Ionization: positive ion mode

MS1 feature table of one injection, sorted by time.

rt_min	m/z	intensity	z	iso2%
16.06	546.508	2.6e1	-	-
16.06	497.488	1.5e1	-	-
16.07	568.585	6.2e1	1	-
16.07	579.565	5.9e1	-	-
16.07	624.637	5.3e1	1	-
16.07	658.638	3.5e1	-	-
16.07	182.192	3.3e1	-	-
16.07	538.540	6.3e1	-	-
16.07	588.549	5.0e1	-	-
16.07	577.549	4.8e1	-	-
16.07	510.505	4.6e1	-	-
16.07	498.503	3.2e1	-	-
16.07	611.628	2.5e1	-	-
16.07	136.026	2.0e1	-	-
16.07	668.620	2.0e1	-	-
16.07	557.475	1.5e1	-	-
16.08	596.613	6.0e1	-	-
16.08	576.553	5.6e1	-	-
16.08	591.570	5.1e1	-	-
16.08	631.600	3.3e1	-	-
16.08	902.548	2.9e1	-	-
16.08	535.516	2.6e1	-	-
16.09	811.502	4.9e1	1	-
16.09	537.509	3.6e1	-	-
16.09	687.653	2.0e1	-	-
16.09	804.528	1.6e1	-	-
16.10	634.631	6.3e1	-	-
16.10	536.521	5.7e1	-	-
16.10	565.547	4.4e1	-	-
16.10	700.664	3.0e1	-	-
16.10	380.338	2.1e1	-	-
16.10	701.576	1.7e1	-	-
16.10	691.693	1.7e1	-	-
16.10	683.632	1.6e1	-	-
16.10	415.313	1.5e1	-	-
16.11	548.516	5.4e1	-	-
16.11	561.518	3.6e1	-	-
16.11	520.488	3.4e1	-	-
16.11	245.885	1.6e1	-	-
16.12	622.633	6.6e1	-	-
16.12	660.635	4.5e1	-	-
16.12	676.672	4.4e1	-	-
16.12	600.550	3.3e1	-	-
16.12	339.343	2.7e1	-	-
16.12	399.324	2.2e1	-	-
16.12	623.542	1.6e1	-	-
16.13	139.992	7.1e1	-	-
16.13	601.546	3.8e1	-	-
16.13	614.560	3.7e1	-	-
16.13	507.267	2.4e1	-	-
16.13	559.491	2.3e1	-	-
16.13	643.591	2.3e1	-	-
16.13	647.622	3.9e1	-	-
16.13	674.671	3.8e1	-	-
16.13	659.625	3.2e1	-	-
16.13	586.524	3.1e1	-	-
16.13	223.993	2.5e1	-	-
16.13	675.666	2.4e1	-	-
16.13	527.535	2.1e1	-	-
16.14	638.652	5.2e1	-	-
16.14	603.568	4.0e1	-	-
16.14	688.673	3.6e1	-	-
16.14	665.684	3.4e1	-	-
16.14	570.595	3.1e1	-	-
16.14	670.634	2.8e1	-	-
16.14	506.467	2.0e1	-	-
16.14	657.627	2.0e1	-	-
16.15	636.648	6.3e1	-	-
16.15	182.195	3.1e1	-	-
16.15	142.988	1.5e1	-	-
16.16	608.610	7.4e1	-	-
16.16	646.622	5.2e1	-	-
16.16	674.650	4.9e1	-	-
16.16	581.586	4.9e1	-	-
16.16	526.537	4.4e1	-	-
16.16	652.660	4.0e1	-	-
16.16	494.464	2.7e1	-	-
16.16	217.107	2.4e1	-	-
16.16	186.981	2.0e1	-	-
16.17	578.560	7.6e1	-	-
16.17	550.537	6.5e1	-	-
16.17	589.552	4.7e1	-	-
16.17	678.684	3.5e1	-	-
16.17	617.580	3.4e1	-	-
16.17	482.474	3.0e1	-	-
16.17	357.263	3.0e1	-	-
16.17	542.562	2.9e1	-	-
16.17	532.488	2.7e1	-	-
16.17	545.490	2.4e1	-	-
16.17	443.334	2.1e1	-	-
16.17	544.480	1.8e1	-	-
16.18	524.512	5.6e1	-	-
16.18	676.663	4.5e1	-	-
16.18	534.502	3.7e1	-	-
16.18	553.560	3.7e1	-	-
16.18	686.641	3.5e1	-	-
16.18	642.589	3.1e1	-	-
16.18	535.497	2.5e1	-	-
16.18	506.476	2.4e1	-	-
16.18	115.966	1.6e1	-	-
16.18	550.529	6.5e1	-	-
16.18	301.289	5.4e1	-	-
16.18	567.570	4.8e1	-	-
16.18	662.656	4.8e1	-	-
16.18	595.605	4.7e1	-	-
16.18	140.998	3.6e1	-	-
16.18	656.601	3.4e1	-	-
16.18	587.528	3.3e1	-	-
16.18	223.990	2.7e1	-	-
16.18	691.701	2.1e1	-	-
16.18	102.126	1.9e1	-	-
16.18	763.515	1.5e1	-	-
16.19	576.544	6.0e1	-	-
16.19	634.636	5.8e1	-	-
16.19	624.635	5.3e1	-	-
16.19	250.182	4.7e1	-	-
16.19	605.591	4.5e1	-	-
16.19	228.198	4.3e1	-	-
16.19	339.349	3.5e1	-	-
16.19	609.625	3.4e1	-	-
16.19	182.966	3.1e1	-	-
16.20	579.573	4.6e1	-	-
16.20	146.982	4.2e1	-	-
16.20	565.555	3.9e1	-	-
16.20	680.706	3.5e1	-	-
16.20	619.612	3.5e1	-	-
16.20	557.475	2.2e1	-	-
16.20	484.483	2.2e1	-	-
16.20	527.545	1.5e1	-	-
16.21	569.579	3.6e1	-	-
16.21	611.637	2.3e1	-	-
16.21	102.090	2.1e1	-	-
16.21	497.493	1.8e1	-	-
16.21	480.457	1.8e1	-	-
16.21	514.537	1.6e1	-	-
16.22	674.663	4.2e1	-	-
16.22	633.617	4.1e1	-	-
16.22	551.532	4.1e1	-	-
16.22	182.190	3.4e1	-	-
16.22	575.539	3.2e1	-	-
16.22	625.653	3.1e1	-	-
16.22	647.631	3.0e1	-	-
16.22	559.504	2.6e1	-	-
16.22	732.733	1.9e1	-	-
16.22	136.027	1.9e1	-	-
16.23	622.627	6.7e1	-	-
16.23	562.537	5.9e1	-	-
16.23	630.597	5.4e1	-	-
16.23	139.992	5.0e1	-	-
16.23	602.564	4.9e1	-	-
16.23	652.668	4.1e1	-	-
16.23	512.521	3.9e1	-	-
16.23	549.518	3.6e1	-	-
16.23	443.329	2.5e1	-	-
16.23	391.287	1.7e1	-	-
16.24	590.575	6.0e1	-	-
16.24	540.554	4.0e1	-	-
16.24	537.525	2.8e1	-	-
16.24	698.661	2.1e1	-	-
16.24	751.542	1.7e1	-	-
16.24	712.669	1.5e1	-	-
16.24	574.539	5.2e1	-	-
16.24	646.634	4.6e1	-	-
16.24	573.504	2.2e1	-	-
16.24	527.529	2.1e1	-	-
16.25	564.553	7.6e1	-	-
16.25	610.624	6.0e1	-	-
16.25	672.638	3.2e1	-	-
16.25	603.574	3.0e1	-	-
16.25	702.686	2.8e1	-	-
16.26	650.660	6.0e1	-	-
16.26	628.568	4.2e1	-	-
16.26	526.543	3.3e1	-	-
16.26	506.475	2.4e1	-	-
16.26	699.623	1.6e1	-	-
16.27	536.524	5.0e1	-	-
16.27	602.572	4.6e1	-	-
16.27	614.551	3.8e1	-	-
16.27	243.889	3.0e1	-	-
16.27	673.642	2.6e1	-	-
16.27	371.279	2.3e1	-	-
16.27	170.099	1.9e1	-	-
16.27	720.736	1.8e1	-	-
16.28	634.155	4.6e1	-	-
16.28	660.639	4.2e1	-	-
16.28	658.626	3.9e1	-	-
16.28	623.628	3.9e1	-	-
16.28	401.288	3.1e1	-	-
16.29	632.615	6.0e1	-	-
16.29	508.474	3.7e1	-	-
16.29	692.699	3.4e1	-	-
16.29	523.505	3.0e1	-	-
16.29	584.609	2.2e1	-	-
16.29	707.516	1.9e1	-	-
16.29	646.624	5.3e1	-	-
16.29	616.583	5.2e1	-	-
16.29	638.659	4.7e1	-	-
16.29	581.578	4.3e1	-	-
16.29	629.572	2.8e1	-	-
16.29	217.104	2.0e1	-	-
